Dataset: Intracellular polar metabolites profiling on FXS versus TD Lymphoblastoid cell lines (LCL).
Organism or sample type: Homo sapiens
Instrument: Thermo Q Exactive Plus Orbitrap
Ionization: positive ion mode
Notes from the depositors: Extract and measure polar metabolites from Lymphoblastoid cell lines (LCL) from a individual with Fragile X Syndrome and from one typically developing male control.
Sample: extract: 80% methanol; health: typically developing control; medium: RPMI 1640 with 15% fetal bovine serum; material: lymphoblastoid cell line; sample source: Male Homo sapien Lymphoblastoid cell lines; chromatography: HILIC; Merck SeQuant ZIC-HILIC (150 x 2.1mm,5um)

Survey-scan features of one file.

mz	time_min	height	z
365.105	8.39	1.6e6	1
234.077	8.39	6.8e5	-
136.062	8.39	6.4e5	1
144.982	8.41	1.0e6	1
104.071	8.44	1.5e7	1
104.071	8.49	1.8e7	1
87.045	8.49	4.1e6	1
86.061	8.49	3.9e6	1
128.071	8.49	4.6e5	1
308.091	8.51	2.8e7	1
330.073	8.51	5.3e6	1
104.107	8.51	4.8e6	-
74.097	8.51	3.8e6	-
227.114	8.51	1.3e6	1
118.086	8.51	1.2e6	-
346.047	8.51	8.2e5	1
110.072	8.51	7.8e5	-
171.149	8.56	3.3e6	-
118.061	8.58	7.2e6	1
76.040	8.58	6.4e5	-
513.139	8.58	5.8e5	1
130.050	8.60	4.4e7	1
84.045	8.60	2.2e7	1
171.076	8.60	3.9e6	1
399.144	8.60	3.2e6	1
262.050	8.60	2.9e6	-
131.053	8.60	2.3e6	1
86.097	8.60	1.3e6	-
90.092	8.60	1.3e6	-
100.112	8.60	7.3e5	-
301.127	8.60	4.4e5	-
148.060	8.63	1.8e8	1
102.055	8.63	8.3e6	1
104.107	8.63	6.6e6	-
106.050	8.63	9.4e5	-
149.057	8.63	7.0e5	-
222.029	8.63	6.5e5	-
184.101	8.63	5.6e5	-
131.034	8.63	4.8e5	-
119.061	8.65	1.4e6	1
